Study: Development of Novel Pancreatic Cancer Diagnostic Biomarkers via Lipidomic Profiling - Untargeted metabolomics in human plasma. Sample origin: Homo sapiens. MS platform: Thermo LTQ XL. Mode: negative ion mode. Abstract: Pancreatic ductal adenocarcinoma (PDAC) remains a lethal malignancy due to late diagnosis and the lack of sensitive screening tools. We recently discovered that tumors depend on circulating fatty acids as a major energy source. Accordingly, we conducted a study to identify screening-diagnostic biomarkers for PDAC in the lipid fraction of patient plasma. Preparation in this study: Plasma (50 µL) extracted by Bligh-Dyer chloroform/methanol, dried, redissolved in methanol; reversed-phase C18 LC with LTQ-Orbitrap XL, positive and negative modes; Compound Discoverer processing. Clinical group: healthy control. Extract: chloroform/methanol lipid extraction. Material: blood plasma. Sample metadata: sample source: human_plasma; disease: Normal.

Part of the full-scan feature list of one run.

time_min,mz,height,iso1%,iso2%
4.67,91.004,5.4e4,-,-
4.67,329.247,5.2e4,-,-
4.67,157.011,5.1e4,-,-
4.67,778.510,4.7e4,-,-
4.67,313.237,3.8e4,-,-
4.70,367.245,4.2e4,-,-
4.73,299.258,2.1e5,-,-
4.74,464.312,4.6e5,-,-
4.74,580.336,8.7e4,-,-
4.76,441.393,4.3e5,28,-
4.77,493.333,3.2e5,30,-
4.77,248.959,2.9e5,-,-
4.77,180.972,2.6e5,-,-
4.77,316.946,1.4e5,-,-
4.77,365.207,1.0e5,-,-
4.77,507.349,7.9e4,-,-
4.77,447.346,5.1e4,-,-
4.78,255.232,1.0e5,-,-
4.79,327.289,1.5e5,-,-
4.80,325.273,8.2e4,-,-
4.84,281.247,4.8e5,19,-
4.84,409.367,8.7e4,-,-
4.84,393.276,7.4e4,-,-
4.85,421.367,9.5e4,-,-
4.85,391.223,8.5e4,-,-
4.85,365.223,7.2e4,-,-
4.85,449.361,4.8e4,-,-
4.85,139.007,3.9e4,-,-
4.87,112.985,1.2e6,-,-
4.87,425.362,9.8e4,-,-
4.88,397.367,3.6e5,27,-
4.88,344.279,1.5e5,-,-
4.88,334.250,9.7e4,-,-
4.88,293.174,5.2e4,-,-
4.88,423.382,5.0e4,-,-
4.91,404.300,7.0e4,-,-
4.91,102.957,4.8e4,-,-
4.92,157.011,4.6e4,-,-
4.98,387.321,3.6e4,-,-
5.01,346.175,1.8e6,19,-
5.01,299.232,7.3e4,-,-
5.02,564.341,1.0e6,37,6
5.02,857.513,1.3e5,48,-
5.02,465.302,5.6e4,-,-
5.02,610.347,3.9e4,-,-
5.06,833.514,6.9e4,53,-
5.07,883.529,3.4e4,-,-
5.09,409.309,4.5e4,-,-
5.10,411.382,9.9e4,29,-
5.14,157.011,4.2e4,-,-
5.14,859.529,3.2e4,45,-
5.21,818.550,4.7e4,48,-
5.21,430.352,4.7e4,-,-
5.21,154.974,4.1e4,-,-
5.21,218.971,2.8e4,-,-
5.21,162.982,2.5e4,-,-
5.21,172.966,2.0e4,-,-
5.21,250.144,1.6e4,-,-
5.22,866.549,2.3e4,-,-
5.22,192.972,2.2e4,-,-
5.22,110.984,1.5e4,-,-
5.24,491.338,1.2e5,38,-
5.30,411.382,9.3e4,-,-
5.30,293.174,6.1e4,-,-
5.31,367.239,4.7e5,19,-
5.31,283.263,3.1e5,20,-
5.31,393.238,1.8e5,-,-
5.31,329.268,7.9e4,-,-
5.32,353.304,1.3e5,-,-
5.32,370.277,2.5e5,-,-
5.33,372.302,1.3e5,-,-
5.33,835.529,1.1e5,-,-
5.35,343.993,1.8e5,-,-
5.35,788.519,1.1e5,-,-
5.36,465.302,2.3e5,25,-
5.36,139.006,8.6e4,-,-
5.37,885.544,1.2e6,49,15
5.38,764.519,2.8e5,38,-
5.38,145.754,1.3e5,-,-
5.38,115.142,1.0e5,-,-
5.38,115.181,9.5e4,-,-
5.38,77.092,8.6e4,-,-
5.40,115.160,1.1e5,-,-
5.40,93.277,6.7e4,-,-
5.42,861.545,1.7e5,57,-
5.43,790.535,1.5e5,43,-
5.48,293.174,6.5e4,-,-
5.49,77.093,2.7e4,-,-
5.50,605.402,3.0e4,-,-
5.52,327.263,8.7e4,-,-
5.60,888.564,4.6e4,-,-
5.60,145.749,2.5e4,-,-
5.61,115.160,2.9e4,-,-
5.67,118.992,1.7e4,-,-
5.69,846.582,1.4e4,-,-
5.76,293.174,1.5e4,-,-
5.77,218.971,1.3e4,-,-
5.80,863.561,3.9e4,55,-
5.80,381.336,1.8e4,-,-
5.87,157.011,2.7e4,-,-
